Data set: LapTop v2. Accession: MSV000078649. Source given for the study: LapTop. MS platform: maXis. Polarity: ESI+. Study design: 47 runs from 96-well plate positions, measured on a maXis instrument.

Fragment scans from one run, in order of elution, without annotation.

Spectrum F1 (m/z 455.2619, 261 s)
93.0617   63; 105.0723   62; 107.0854   102; 123.0420   88; 125.0973   80; 128.0778   62; 171.1032   195; 211.0944   488; 212.0963   108; 245.1375   207; 246.1406   71; 267.1175   999; 268.1262   124; 311.1806   86; 441.2117   64; 452.2169   75; 453.2178   77; 453.2754   66.

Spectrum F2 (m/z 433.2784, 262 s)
97.1009   210; 107.0846   203; 111.0786   70; 125.0981   338; 126.0997   84; 135.0787   137; 153.0951   64; 171.1020   836; 172.1078   159; 189.1128   125; 227.1279   999; 228.1324   212; 245.1387   694; 246.1428   240; 375.2047   68; 397.2192   115; 415.2345   193; 431.2268   61.

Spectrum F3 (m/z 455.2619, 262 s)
107.0877   715; 121.0743   491; 125.0948   810; 151.0380   543; 153.0895   818; 171.0997   637; 172.0790   853; 180.0550   525; 190.0851   500; 195.1327   508; 201.1112   500; 211.0932   999; 237.0795   698; 245.1365   655; 267.1199   947; 268.1257   603; 311.1785   646; 453.2089   663.

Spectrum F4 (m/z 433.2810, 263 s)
97.0613   42; 97.0999   62; 101.0604   46; 107.0851   128; 109.1008   37; 125.0968   324; 153.0922   49; 171.1015   420; 172.1053   130; 189.1144   43; 227.1280   999; 228.1309   141; 245.1386   357; 246.1444   48; 397.2188   87; 415.2289   127; 416.2415   50; 431.2505   43.

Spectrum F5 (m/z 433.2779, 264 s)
97.1015   157; 105.0694   27; 107.0857   102; 125.0960   176; 153.0912   106; 171.1011   424; 172.1049   56; 189.1093   72; 227.1286   999; 228.1318   155; 245.1380   481; 246.1439   35; 379.2071   30; 397.2198   113; 398.2225   33; 415.2329   86; 416.2361   44; 431.2643   58.

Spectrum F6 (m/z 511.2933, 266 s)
108.0526   335; 108.0901   309; 142.0788   413; 145.1034   345; 163.1141   413; 245.1371   649; 267.1167   999; 293.1180   319; 323.1469   701; 325.1711   434; 349.1908   444; 359.1843   314; 381.1620   444; 436.3569   330; 451.2589   460; 479.3006   408; 509.2280   502; 509.2941   622.

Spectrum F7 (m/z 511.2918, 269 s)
91.0565   732; 121.0979   517; 138.0850   482; 158.1100   680; 169.1027   491; 175.0237   508; 206.0893   500; 233.1368   637; 258.1908   491; 261.1645   491; 265.1322   620; 338.1811   508; 353.1407   517; 368.2144   491; 435.2712   999; 465.2903   508; 493.2739   517; 509.2340   930.

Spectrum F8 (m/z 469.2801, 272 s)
94.0658   512; 113.0455   487; 121.0342   999; 121.0716   471; 144.0459   512; 149.0553   455; 151.0894   503; 171.1074   722; 191.0762   828; 236.1339   455; 242.1921   487; 245.1384   455; 261.1611   804; 265.1433   666; 267.1127   625; 281.1326   885; 317.1299   633; 467.2191   779.

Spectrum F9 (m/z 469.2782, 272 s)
95.0845   675; 105.0704   631; 109.0828   543; 119.0866   508; 121.0658   684; 125.0601   587; 147.1195   517; 148.0845   833; 148.1101   543; 151.0749   745; 167.0671   605; 209.0938   535; 211.0847   850; 273.2627   526; 281.1341   701; 293.1750   543; 466.2606   526; 467.2152   999.

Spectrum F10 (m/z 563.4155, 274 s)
163.0474   178; 167.1046   213; 249.1458   175; 251.1281   200; 271.1563   180; 279.1599   238; 293.1340   208; 309.1764   188; 325.2038   218; 337.1563   183; 337.1965   198; 361.2256   226; 375.2114   178; 391.2567   264; 447.2698   180; 505.3013   178; 545.3358   289; 561.3349   999.

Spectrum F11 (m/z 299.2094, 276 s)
104.0699   138; 105.0786   129; 111.0468   150; 119.0909   160; 121.0630   120; 128.0577   108; 136.1142   120; 144.0603   141; 149.1089   122; 160.9922   108; 168.0597   124; 178.0755   106; 198.1837   120; 240.2294   999; 240.2696   106; 241.0641   113; 241.2322   113; 243.1433   108.

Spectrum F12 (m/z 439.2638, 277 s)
119.0853   210; 122.0342   191; 144.0831   204; 147.0448   168; 180.0686   191; 196.0535   171; 249.1096   220; 315.0922   197; 329.0378   171; 333.2826   217; 355.1505   171; 356.1930   175; 383.0692   171; 419.2473   323; 436.2711   999; 436.3327   188; 437.2506   391; 437.2846   204.

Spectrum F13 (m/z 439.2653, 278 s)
121.0629   496; 123.0798   449; 125.0622   480; 145.0980   557; 146.0882   403; 163.9857   411; 167.0917   418; 223.1534   434; 235.1328   411; 253.1529   643; 263.1704   434; 267.1209   511; 285.1944   449; 316.0847   441; 325.0531   426; 377.2146   434; 436.2744   999; 437.2740   937.

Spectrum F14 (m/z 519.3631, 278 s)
133.1060   631; 142.9953   414; 164.1130   598; 251.1239   500; 251.1838   526; 293.1358   532; 310.1661   559; 323.1843   434; 350.2096   407; 363.2163   500; 417.2593   526; 419.2361   407; 501.2867   526; 501.3152   407; 504.3458   440; 516.2774   493; 516.3155   585; 517.3130   999.

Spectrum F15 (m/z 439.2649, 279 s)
93.0694   675; 95.0850   714; 121.1044   662; 122.0670   688; 144.0841   662; 145.1027   779; 185.1336   714; 194.0870   662; 215.0561   662; 215.1290   753; 242.1550   714; 251.1278   999; 262.1294   675; 265.0511   675; 269.0860   753; 365.1049   675; 436.2809   844; 437.2454   922.

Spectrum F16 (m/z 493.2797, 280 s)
119.0817   286; 121.1013   245; 123.0840   233; 135.0781   327; 139.0784   314; 165.0957   273; 185.0116   189; 209.1205   320; 242.1702   192; 249.1104   999; 250.1104   283; 287.2090   207; 305.1435   292; 317.1645   211; 335.1561   189; 476.1426   214; 490.2960   233; 491.3018   364.

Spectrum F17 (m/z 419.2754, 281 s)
74.9769   449; 97.0593   581; 101.0570   434; 105.0743   434; 109.1034   426; 120.0850   410; 155.0056   426; 192.1385   697; 197.0858   488; 205.1013   449; 219.0960   418; 221.1583   488; 227.1259   945; 229.1445   442; 233.1134   643; 261.1201   410; 329.1706   426; 417.2589   999.

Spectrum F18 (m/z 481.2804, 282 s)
125.0642   496; 125.0969   464; 133.0962   559; 134.0579   472; 141.0896   607; 145.0977   559; 157.1019   999; 166.1237   504; 173.0924   480; 175.1443   736; 178.0916   480; 193.1017   567; 199.1502   512; 205.1126   607; 256.0698   552; 295.1519   544; 479.2634   624; 481.2811   672.

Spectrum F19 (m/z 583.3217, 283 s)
105.0702   599; 123.0765   618; 149.0990   637; 155.1046   581; 191.1074   468; 204.1142   456; 211.0929   500; 227.1283   481; 323.1505   575; 423.2250   524; 438.2147   606; 438.2310   556; 463.1905   681; 463.2719   550; 465.2760   481; 580.3597   999; 581.3563   693; 583.3235   793.

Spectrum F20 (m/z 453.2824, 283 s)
119.0840   316; 123.0818   466; 133.1029   383; 135.1145   333; 143.0831   289; 147.0830   344; 147.1174   327; 151.1112   289; 190.0960   294; 195.0979   322; 202.1389   311; 205.1013   383; 245.0724   289; 277.8636   338; 281.0849   300; 307.1924   327; 450.2862   460; 451.2670   999.

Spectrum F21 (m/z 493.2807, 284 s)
109.0992   366; 121.1021   385; 133.0629   366; 151.1161   594; 182.1164   372; 183.1392   503; 193.1211   379; 245.0815   431; 249.1082   725; 269.1019   431; 277.1746   392; 292.1096   470; 305.1381   999; 449.3036   366; 475.2290   438; 477.2430   379; 478.2885   366; 491.2905   934.

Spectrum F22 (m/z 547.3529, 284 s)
135.1145   180; 145.1020   225; 147.1158   178; 171.1001   274; 175.1479   205; 227.1282   220; 245.1490   358; 246.1357   202; 251.1203   305; 261.1094   227; 323.1802   200; 333.1707   214; 341.1931   178; 393.2057   174; 545.3054   309; 545.3139   249; 545.3350   296; 547.3561   999.

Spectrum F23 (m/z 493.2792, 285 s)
133.0973   216; 137.0562   205; 155.1146   220; 160.0836   216; 162.0989   293; 163.1157   228; 171.0355   212; 181.0462   374; 183.1082   208; 197.0568   220; 223.1269   251; 250.1445   224; 310.0150   212; 351.1624   320; 355.1123   208; 375.2233   228; 491.2584   417; 491.2966   999.

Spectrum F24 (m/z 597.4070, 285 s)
125.0620   201; 137.1051   211; 171.1093   235; 187.0703   309; 209.1163   272; 241.0914   201; 267.1509   221; 353.2286   570; 354.0114   198; 380.2115   238; 409.2500   369; 410.2557   295; 413.1946   231; 455.2267   309; 469.2382   231; 553.2800   211; 594.4050   251; 595.3455   999.

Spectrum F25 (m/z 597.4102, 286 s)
106.8861   478; 113.0659   470; 123.0812   580; 147.1073   720; 149.0974   485; 153.0914   911; 193.0795   448; 195.0716   448; 200.8913   492; 218.0950   470; 227.1365   565; 279.1116   610; 353.2192   632; 437.2599   485; 541.3245   485; 579.3553   933; 594.3288   999; 595.3492   764.

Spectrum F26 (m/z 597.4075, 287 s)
135.0800   999; 161.1005   388; 283.1578   524; 309.2036   413; 318.2200   407; 333.2133   586; 353.2312   647; 379.2045   438; 391.2638   450; 409.2575   432; 421.2288   407; 428.2288   518; 439.2460   487; 543.3286   728; 579.3634   790; 594.3292   438; 595.2807   555; 595.3453   943.

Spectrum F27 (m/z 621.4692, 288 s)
93.0694   183; 107.0847   211; 125.0983   169; 209.0784   211; 227.1270   223; 251.1364   179; 279.2346   204; 290.0844   165; 293.1418   173; 335.2110   236; 337.2268   183; 349.2023   175; 353.2003   192; 504.2879   177; 605.3368   173; 618.3516   219; 619.3791   999; 619.4324   242.

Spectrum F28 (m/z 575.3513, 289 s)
95.0889   297; 97.1025   469; 111.0793   495; 125.0964   457; 157.0846   300; 171.1036   437; 199.0932   323; 213.1118   384; 227.1285   999; 245.1346   347; 379.2057   495; 387.2025   373; 389.2322   306; 419.2438   329; 435.2270   303; 463.2655   297; 573.3159   320; 575.3562   495.

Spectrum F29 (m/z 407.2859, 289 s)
105.0724   180; 119.0908   147; 121.0393   999; 122.0429   188; 124.9910   145; 135.1355   166; 142.0789   153; 173.0927   156; 187.1439   145; 203.0618   164; 205.2025   180; 229.1460   150; 352.2293   147; 355.1651   147; 389.2393   467; 390.2384   180; 405.2274   240; 405.2687   164.

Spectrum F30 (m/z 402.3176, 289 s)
84.0468   131; 102.0532   236; 113.0624   150; 116.0656   158; 121.0585   163; 123.1196   147; 125.0466   155; 157.0658   161; 158.1153   212; 174.0750   555; 175.0788   324; 227.0546   179; 230.1393   999; 231.1443   139; 265.0997   134; 286.1988   364; 301.1479   153; 342.2572   378.

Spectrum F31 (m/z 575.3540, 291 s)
131.0793   470; 135.1192   512; 149.0965   381; 171.1027   808; 193.1183   313; 227.1254   999; 245.1368   466; 317.1719   732; 319.1852   339; 373.1544   373; 387.1950   351; 395.2302   322; 419.2354   406; 459.2315   309; 461.2458   317; 503.2530   406; 573.3288   677; 575.3456   703.

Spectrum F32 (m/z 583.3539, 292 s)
105.0703   588; 157.0809   511; 171.1027   380; 179.1095   362; 183.1064   560; 193.1019   307; 211.0948   393; 227.1263   855; 230.1675   294; 323.1483   303; 381.1841   321; 395.2000   715; 423.2047   592; 437.2055   565; 527.2482   330; 567.3632   348; 580.3516   357; 581.3224   999.

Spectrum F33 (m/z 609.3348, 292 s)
135.1160   606; 227.1261   492; 270.1451   678; 281.1718   442; 331.1911   678; 363.2074   578; 383.2183   571; 403.2151   478; 421.1789   685; 433.2583   450; 436.2072   471; 451.2368   450; 463.2487   564; 549.3209   485; 606.4053   999; 607.3273   613; 607.3677   856; 607.4633   450.

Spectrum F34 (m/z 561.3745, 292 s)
111.0814   354; 125.0969   586; 126.0988   439; 153.0907   394; 157.0854   326; 171.1012   999; 213.1135   451; 227.1302   736; 228.1267   363; 245.1379   795; 267.1646   338; 355.2164   586; 363.2129   404; 373.2181   486; 387.2358   363; 419.2299   360; 545.3509   382; 559.3184   486.

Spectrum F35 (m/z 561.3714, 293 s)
97.1013   460; 111.0793   400; 125.0964   718; 135.0788   369; 139.0713   345; 153.0875   418; 157.0843   624; 157.1049   300; 171.1016   457; 213.1111   333; 227.1273   999; 363.2123   587; 369.2264   451; 373.2233   475; 373.2292   403; 447.2760   393; 543.3209   309; 559.3230   845.

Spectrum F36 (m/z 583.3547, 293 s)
97.0993   412; 149.0602   472; 157.0874   587; 171.1078   668; 173.0953   422; 227.1228   492; 249.1062   346; 261.1008   356; 267.1122   391; 267.1510   512; 287.1671   391; 395.2053   999; 409.2239   376; 423.1955   372; 437.2183   412; 580.3462   577; 581.3115   839; 581.3665   964.

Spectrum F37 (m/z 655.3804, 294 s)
121.0700   417; 131.0825   651; 136.0802   352; 141.0684   391; 161.0971   386; 167.0838   339; 167.1120   343; 171.0995   404; 175.0760   335; 189.0993   465; 193.1248   369; 227.1260   360; 437.2148   539; 538.2934   369; 593.3328   426; 651.3652   347; 652.3970   343; 653.3425   999.

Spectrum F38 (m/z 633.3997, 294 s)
107.0879   326; 109.0993   398; 125.0946   526; 145.0992   301; 155.1072   551; 171.0988   344; 227.1265   999; 245.1414   301; 288.1873   269; 325.1674   307; 367.2094   266; 369.2249   382; 415.2264   332; 417.2223   291; 430.2142   276; 435.2839   272; 535.2527   279; 631.3438   435.

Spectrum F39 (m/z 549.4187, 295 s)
107.0880   123; 119.0911   147; 123.0744   147; 125.0970   143; 171.1021   162; 217.1430   132; 227.1224   139; 243.0760   123; 277.1363   165; 291.1996   158; 304.1366   123; 387.2379   242; 389.2399   128; 511.3289   184; 529.3186   134; 546.3523   221; 547.2800   203; 547.3588   999.

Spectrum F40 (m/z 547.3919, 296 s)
97.1024   288; 107.0854   359; 111.0479   312; 125.0936   335; 153.0898   590; 171.0997   667; 193.1179   372; 217.1419   389; 227.1233   529; 245.1416   298; 267.1985   375; 307.1519   308; 319.1833   543; 335.1765   389; 387.2350   272; 530.3278   265; 545.2939   439; 545.3430   999.

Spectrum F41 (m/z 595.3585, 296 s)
109.0598   454; 125.0560   468; 139.0516   347; 149.0942   406; 245.1458   459; 277.1470   338; 335.1859   323; 351.2122   487; 354.2361   381; 359.1937   347; 377.1872   376; 378.1997   352; 407.2004   536; 407.2357   338; 409.2077   454; 575.3085   328; 592.3367   434; 593.3278   999.

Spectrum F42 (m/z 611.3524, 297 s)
107.0875   130; 131.0475   145; 171.1003   282; 197.0800   223; 211.0945   453; 212.0960   145; 213.1139   258; 227.1281   369; 245.1378   131; 401.2182   193; 423.1982   999; 424.1992   403; 425.2029   149; 437.2141   569; 438.2173   242; 439.2267   128; 609.3275   243; 609.3665   145.

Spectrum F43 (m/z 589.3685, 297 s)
125.0954   381; 139.0750   128; 153.0921   129; 157.0863   227; 171.1016   458; 189.1119   140; 213.1135   471; 227.1284   999; 365.1951   182; 383.2069   348; 384.2117   225; 397.2232   267; 401.2188   372; 415.2295   266; 416.2347   131; 553.2980   163; 571.3123   166; 587.3441   151.

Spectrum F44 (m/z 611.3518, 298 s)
109.0980   185; 125.0945   356; 143.0871   185; 197.0825   266; 211.0928   580; 213.1065   210; 213.1154   197; 227.1277   229; 245.1129   200; 279.1201   188; 379.2002   190; 415.2278   322; 423.1984   999; 424.1930   219; 437.2189   487; 535.3282   185; 608.3794   185; 609.3278   217.

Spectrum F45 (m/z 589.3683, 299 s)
107.0853   337; 111.0781   188; 125.0961   500; 139.0750   410; 153.0904   223; 157.0869   280; 171.1009   429; 213.1141   270; 227.1280   999; 245.1368   219; 383.2025   270; 384.2046   166; 397.2216   223; 401.2172   232; 415.2355   248; 553.2935   177; 587.3282   206; 587.3663   221.

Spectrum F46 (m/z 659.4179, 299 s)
125.0948   471; 135.1208   227; 147.1154   200; 151.0759   214; 171.0988   194; 199.1127   235; 209.1169   421; 213.1211   255; 227.1283   999; 245.1479   364; 265.1437   257; 343.1952   227; 349.1581   192; 369.1895   200; 417.2279   301; 461.3120   224; 657.3568   296; 657.4052   345.

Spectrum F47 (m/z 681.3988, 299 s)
119.0857   371; 123.0400   386; 157.1257   341; 184.0746   653; 221.1290   430; 249.1487   341; 267.1351   435; 301.1134   514; 323.1601   475; 347.1789   391; 363.2157   430; 437.2182   845; 439.2316   371; 493.2466   692; 677.3997   658; 679.3484   969; 679.3931   578; 679.4601   999.

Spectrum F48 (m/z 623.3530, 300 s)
105.0676   231; 123.0822   270; 145.1034   233; 171.1036   223; 209.0787   999; 211.0996   221; 227.1284   349; 293.1690   209; 333.2078   194; 337.2423   211; 435.1984   825; 436.2059   277; 437.2114   582; 437.2650   194; 438.2246   228; 559.3246   189; 620.3825   287; 621.3940   339.

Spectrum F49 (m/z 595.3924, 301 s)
107.0870   150; 129.0677   133; 145.1050   144; 153.0950   126; 171.1045   227; 175.1404   148; 211.0939   305; 227.1281   256; 284.1620   133; 335.1543   148; 351.1783   131; 351.2128   232; 388.2342   147; 409.2171   999; 437.2125   437; 438.2164   158; 592.3502   163; 593.3313   246.

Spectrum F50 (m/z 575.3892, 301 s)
95.0849   164; 97.1029   186; 107.0856   185; 125.0964   821; 153.0910   495; 171.1023   819; 227.1272   999; 228.1291   186; 229.1434   165; 245.1380   585; 246.1395   169; 369.2298   442; 387.2365   568; 415.2338   384; 416.2337   226; 461.2500   166; 539.3205   441; 557.3331   164.

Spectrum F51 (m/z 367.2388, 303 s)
111.0499   86; 118.0665   87; 129.0766   99; 135.0747   104; 151.0526   97; 153.0928   86; 166.0927   86; 170.9980   86; 174.0881   87; 187.0132   92; 197.0903   87; 206.0279   110; 251.1267   108; 266.2858   89; 268.2641   999; 301.0820   87; 365.1436   115; 365.1991   197.

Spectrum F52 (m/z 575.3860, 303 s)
97.1015   317; 107.0863   516; 109.1011   386; 125.0979   335; 171.1035   454; 227.1300   999; 245.1401   433; 277.1782   314; 333.1654   343; 357.2174   343; 363.2151   375; 387.2368   440; 397.2189   339; 399.2337   415; 415.2303   332; 557.3171   328; 573.3163   332; 573.3493   580.

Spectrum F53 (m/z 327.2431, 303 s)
91.0564   112; 105.0661   196; 109.1034   131; 111.0416   131; 116.0676   154; 133.0583   110; 145.1002   125; 152.0686   120; 159.1151   186; 172.1258   110; 175.1471   118; 184.0716   157; 185.1307   128; 197.0763   141; 199.0823   112; 209.0531   128; 268.2625   999; 269.2669   115.

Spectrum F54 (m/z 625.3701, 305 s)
97.1023   74; 107.0851   45; 125.0956   175; 159.1176   38; 171.1037   152; 193.0831   81; 211.0937   408; 213.0788   37; 225.1071   39; 227.1276   197; 249.1040   43; 337.1805   58; 415.2326   62; 416.2347   41; 437.2145   999; 438.2169   244; 622.3911   42; 623.3261   51.

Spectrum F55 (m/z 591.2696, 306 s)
109.0627   246; 117.0717   259; 137.0593   999; 151.0744   472; 160.0483   223; 171.0813   361; 174.0642   256; 175.0752   507; 188.0839   301; 189.0879   289; 190.0217   296; 203.1055   449; 205.0502   931; 206.0550   341; 247.0585   457; 249.1496   221; 589.3214   547; 589.3915   452.

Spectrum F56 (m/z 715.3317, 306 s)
117.0322   196; 121.0648   38; 133.0657   34; 134.0370   33; 137.0597   172; 145.0282   638; 146.0318   72; 149.0603   115; 157.1005   30; 163.0742   33; 171.0800   29; 175.0769   62; 177.0542   999; 178.0576   107; 189.0914   29; 203.1050   68; 205.0504   39; 247.0581   35.

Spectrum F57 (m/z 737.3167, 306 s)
177.0533   357; 265.1407   347; 291.1996   422; 325.2105   441; 328.6658   305; 393.2151   431; 395.2130   380; 425.1993   319; 425.2401   427; 433.2222   483; 434.2669   324; 435.2900   310; 543.1923   375; 567.3021   300; 733.3853   342; 734.4432   436; 735.3526   455; 735.4565   999.

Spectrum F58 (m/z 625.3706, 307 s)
97.1037   98; 105.0682   94; 107.0891   101; 125.0963   335; 171.1012   306; 211.0945   471; 227.1264   365; 249.1096   85; 283.2026   92; 332.1864   84; 415.2329   163; 416.2236   85; 437.2151   999; 438.2137   352; 623.2944   91; 623.3350   102; 623.3435   97; 623.4059   119.

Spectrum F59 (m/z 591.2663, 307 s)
123.0436   266; 129.0683   521; 137.0599   999; 145.0259   321; 151.0756   249; 157.0623   237; 161.0586   368; 163.0785   246; 163.1080   261; 189.0910   420; 203.1107   255; 205.0481   678; 248.0608   261; 275.1250   324; 377.1913   243; 389.1955   350; 551.3893   261; 589.3613   356.

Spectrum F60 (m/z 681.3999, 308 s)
105.0695   606; 109.1027   483; 133.0998   680; 142.0749   441; 171.1041   473; 181.1233   622; 211.0963   483; 227.1320   606; 234.1273   430; 267.1168   691; 335.2168   441; 337.2338   568; 369.2457   420; 437.2191   728; 493.2342   930; 679.3387   553; 679.3892   999; 679.4301   946.

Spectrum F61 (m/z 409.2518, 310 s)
110.9725   720; 112.0413   764; 119.0833   735; 131.0835   749; 135.1192   793; 148.0808   808; 163.1031   749; 177.0974   852; 180.1003   837; 198.1050   705; 205.1242   999; 266.0490   793; 311.1447   749; 313.2834   705; 325.1962   837; 406.3058   837; 407.2119   735; 407.2368   969.

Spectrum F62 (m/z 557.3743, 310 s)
97.1083   673; 109.0640   894; 135.0753   715; 147.0903   694; 161.1264   757; 171.1039   915; 180.1884   620; 227.1235   988; 249.1862   631; 268.1778   788; 287.8633   642; 305.2294   631; 336.1890   757; 385.2005   715; 554.3392   999; 554.3999   620; 555.3096   999; 555.3466   883.

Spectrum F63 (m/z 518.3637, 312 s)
104.1068   195; 109.0660   115; 124.9991   513; 137.0991   126; 156.9376   115; 184.0726   999; 277.1350   142; 290.1757   199; 333.2031   168; 373.1714   119; 395.1024   119; 403.2434   212; 419.2144   163; 460.1849   142; 485.2636   132; 501.3161   119; 515.2931   163; 515.3394   165.

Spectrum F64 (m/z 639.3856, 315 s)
161.0963   346; 163.1121   371; 181.0524   462; 209.1049   447; 211.0969   668; 212.0945   377; 213.1222   417; 250.1099   377; 335.1879   422; 417.2427   346; 429.2537   351; 437.2115   367; 438.2095   527; 451.2294   999; 485.2460   356; 636.3661   381; 637.3394   602; 637.3951   387.

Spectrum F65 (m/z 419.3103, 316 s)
109.1055   642; 120.0387   618; 120.0758   595; 143.0879   654; 148.0876   654; 151.0697   595; 151.1113   845; 159.0273   773; 166.1289   595; 206.0708   631; 207.0367   618; 244.0896   631; 249.1108   678; 249.1485   642; 299.0707   631; 401.3036   702; 403.2606   678; 417.2694   999.

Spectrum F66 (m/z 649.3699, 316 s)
159.1209   575; 163.1081   418; 184.0702   418; 205.1136   482; 211.0964   534; 213.1031   424; 249.1104   453; 333.2026   633; 335.1826   511; 336.2509   465; 365.2106   459; 365.2341   424; 437.2421   488; 449.2363   447; 645.4105   412; 647.3530   999; 647.4136   778; 649.3774   819.

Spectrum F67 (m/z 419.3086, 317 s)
95.0867   654; 112.0602   595; 131.0884   702; 163.0853   630; 165.0670   666; 187.0268   595; 188.0971   606; 193.1156   713; 212.9875   595; 241.1193   618; 243.7231   654; 249.1077   678; 251.1219   618; 271.1100   606; 276.1593   666; 311.1576   642; 405.0699   773; 417.2294   999.

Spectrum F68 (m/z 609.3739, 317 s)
119.0849   282; 133.0652   401; 203.1382   313; 209.1168   379; 221.1181   326; 267.1560   370; 284.1539   352; 293.2085   313; 319.1941   268; 335.2144   273; 337.1042   999; 338.1091   401; 375.1815   282; 383.2197   335; 606.3436   515; 606.3820   396; 607.3149   339; 607.3796   594.

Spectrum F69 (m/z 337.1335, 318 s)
107.0960   563; 109.0599   528; 121.0322   540; 147.0133   540; 148.1342   517; 150.0573   689; 155.9778   506; 159.1404   712; 160.9877   999; 167.0916   597; 179.0036   506; 179.9697   517; 191.9789   506; 196.1062   643; 206.1623   551; 217.1638   586; 265.1774   586; 269.1786   528.

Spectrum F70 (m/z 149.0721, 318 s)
47.9345   48; 56.9032   113; 62.0896   88; 63.9508   83; 76.9406   108; 81.0907   135; 83.0561   80; 105.0343   999; 106.0369   100.

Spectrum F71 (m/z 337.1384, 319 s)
45.0427   898; 105.0337   999; 116.9995   835; 121.1001   847; 137.0308   518; 147.9866   620; 148.0737   569; 149.0529   936; 159.0325   531; 160.9901   569; 163.0778   607; 179.0060   556; 198.0184   670; 205.0047   544; 225.0526   632; 255.0625   721; 279.2347   569; 283.3470   708.

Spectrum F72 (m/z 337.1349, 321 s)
105.0326   616; 106.0380   437; 115.0545   384; 116.0421   482; 127.0537   392; 139.0681   375; 149.0577   999; 160.1202   571; 160.9920   856; 162.0864   392; 164.9905   464; 170.1049   392; 178.9941   428; 190.8811   410; 205.0930   490; 239.1319   464; 249.0828   490; 262.1615   392.

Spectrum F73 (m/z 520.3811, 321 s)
107.0890   108; 119.1082   65; 125.0001   272; 125.0377   96; 131.0908   69; 133.1020   63; 141.0662   93; 149.0893   88; 160.1177   69; 166.0703   62; 184.0733   999; 185.0782   127; 202.0656   69; 277.1735   73; 337.1042   237; 359.2132   74; 501.3153   76; 517.3106   69.

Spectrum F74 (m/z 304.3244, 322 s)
45.9211   96; 60.9199   92; 89.0542   83; 91.0550   586; 92.0630   85; 103.0580   83; 129.0790   124; 144.1652   97; 151.0771   92; 158.9547   88; 164.1090   179; 212.2368   999; 213.0456   97; 213.1095   92; 213.2053   87; 213.2419   240; 220.1453   88; 285.0666   90.
